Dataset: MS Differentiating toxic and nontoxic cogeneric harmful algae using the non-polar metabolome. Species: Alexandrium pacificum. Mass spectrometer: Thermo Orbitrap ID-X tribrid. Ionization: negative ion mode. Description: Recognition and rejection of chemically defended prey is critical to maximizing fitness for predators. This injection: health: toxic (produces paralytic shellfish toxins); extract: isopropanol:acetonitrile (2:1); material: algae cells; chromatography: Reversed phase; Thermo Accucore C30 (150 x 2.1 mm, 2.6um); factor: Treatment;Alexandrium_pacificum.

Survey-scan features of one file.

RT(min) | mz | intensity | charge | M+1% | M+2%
4.52 | 595.558 | 7.6e5 | - | - | -
4.52 | 691.563 | 7.5e5 | 1 | 50 | -
4.52 | 821.688 | 7.5e5 | - | - | -
4.52 | 779.677 | 7.2e5 | - | - | -
4.52 | 835.704 | 6.9e5 | - | - | -
4.52 | 581.515 | 6.8e5 | 1 | 49 | -
4.52 | 877.714 | 6.7e5 | - | - | -
4.52 | 863.735 | 5.7e5 | 1 | 58 | -
4.52 | 847.740 | 4.6e5 | 1 | 65 | -
4.52 | 877.751 | 4.6e5 | 1 | 68 | -
4.52 | 803.677 | 4.2e5 | - | - | -
4.52 | 891.766 | 4.1e5 | 1 | 72 | -
4.52 | 586.505 | 3.9e5 | - | - | -
4.52 | 579.572 | 3.2e5 | - | - | -
4.52 | 893.709 | 3.2e5 | - | - | -
4.52 | 173.436 | 3.1e5 | - | - | -
4.52 | 873.719 | 2.9e5 | - | - | -
4.52 | 822.728 | 2.9e5 | - | - | -
4.52 | 890.754 | 2.8e5 | - | - | -
4.52 | 708.586 | 2.7e5 | - | - | -
4.52 | 605.515 | 2.6e5 | - | - | -
4.52 | 624.601 | 2.6e5 | - | - | -
4.52 | 637.614 | 2.5e5 | - | - | -
4.52 | 838.723 | 2.4e5 | - | - | -
4.52 | 965.766 | 2.2e5 | - | - | -
4.52 | 976.827 | 2.2e5 | - | - | -
4.52 | 904.733 | 2.1e5 | - | - | -
4.52 | 874.577 | 2.1e5 | - | - | -
4.52 | 891.694 | 1.9e5 | - | - | -
4.52 | 763.682 | 1.2e6 | - | - | -
4.52 | 721.672 | 8.4e5 | 1 | 64 | -
4.52 | 805.693 | 8.0e5 | 1 | 54 | -
4.52 | 762.670 | 6.0e5 | - | - | -
4.52 | 905.746 | 4.9e5 | 1 | 68 | -
4.52 | 831.709 | 4.7e5 | - | - | -
4.52 | 834.691 | 4.3e5 | - | - | -
4.52 | 807.709 | 4.3e5 | 1 | 60 | -
4.52 | 894.749 | 2.8e5 | - | - | -
4.52 | 852.702 | 2.8e5 | - | - | -
4.52 | 863.771 | 2.8e5 | - | - | -
4.52 | 905.782 | 2.6e5 | - | - | -
4.52 | 592.539 | 2.5e5 | - | - | -
4.52 | 621.510 | 2.4e5 | - | - | -
4.52 | 509.495 | 2.3e5 | - | - | -
4.52 | 529.427 | 2.2e5 | - | - | -
4.52 | 936.760 | 2.1e5 | - | - | -
4.52 | 760.654 | 1.9e5 | - | - | -
4.53 | 747.651 | 9.3e5 | 1 | 59 | -
4.53 | 803.714 | 4.9e5 | - | - | -
4.53 | 704.547 | 4.4e5 | - | - | -
4.53 | 735.687 | 4.3e5 | - | - | -
4.53 | 809.688 | 3.9e5 | - | - | -
4.53 | 425.364 | 3.3e5 | - | - | -
4.53 | 717.579 | 3.2e5 | 1 | 64 | -
4.53 | 919.725 | 2.9e5 | 1 | 62 | -
4.53 | 903.766 | 2.8e5 | 1 | 64 | -
4.53 | 453.395 | 2.6e5 | - | - | -
4.53 | 917.745 | 2.4e5 | 1 | 60 | -
4.53 | 703.661 | 2.3e5 | - | - | -
4.53 | 793.729 | 2.2e5 | - | - | -
4.53 | 975.824 | 2.2e5 | - | - | -
4.53 | 991.782 | 2.1e5 | - | - | -
4.53 | 948.796 | 2.1e5 | - | - | -
4.54 | 861.756 | 4.6e5 | 1 | 61 | -
4.54 | 836.707 | 4.2e5 | 1 | 75 | -
4.54 | 875.553 | 4.0e5 | 1 | 67 | -
4.54 | 903.730 | 3.3e5 | - | - | -
4.54 | 818.733 | 3.3e5 | - | - | -
4.54 | 731.656 | 3.2e5 | 1 | 71 | -
4.54 | 940.613 | 2.8e5 | - | - | -
4.54 | 917.782 | 2.6e5 | - | - | -
4.54 | 451.163 | 2.3e5 | - | - | -
4.54 | 711.570 | 2.3e5 | - | - | -
4.54 | 977.767 | 2.1e5 | - | - | -
4.54 | 703.588 | 1.9e5 | - | - | -
4.55 | 722.639 | 9.0e5 | - | - | -
4.55 | 1099.273 | 8.3e5 | 1 | 88 | 65
4.55 | 659.598 | 7.7e5 | 1 | 42 | -
4.55 | 765.662 | 6.4e5 | - | - | -
4.55 | 564.507 | 5.9e5 | - | - | -
4.55 | 689.609 | 5.7e5 | - | - | -
4.55 | 747.687 | 5.7e5 | 1 | 61 | -
4.55 | 840.582 | 5.6e5 | 1 | 43 | -
4.55 | 639.484 | 5.2e5 | 1 | 38 | -
4.55 | 822.691 | 5.0e5 | - | - | -
4.55 | 449.166 | 4.6e5 | - | - | -
4.55 | 834.728 | 3.8e5 | - | - | -
4.55 | 1385.071 | 3.2e5 | 1 | 86 | -
4.55 | 652.560 | 2.8e5 | - | - | -
4.55 | 920.764 | 2.4e5 | - | - | -
4.55 | 934.780 | 2.3e5 | - | - | -
4.55 | 931.798 | 2.2e5 | - | - | -
4.55 | 874.723 | 2.1e5 | - | - | -
4.55 | 932.765 | 1.9e5 | - | - | -
4.56 | 495.479 | 1.7e6 | 1 | 31 | -
4.56 | 700.484 | 1.1e6 | - | - | -
4.56 | 657.473 | 1.0e6 | 1 | 40 | -
4.56 | 723.651 | 7.3e5 | 1 | 49 | -
4.56 | 764.686 | 6.6e5 | - | - | -
4.56 | 821.724 | 5.6e5 | - | - | -
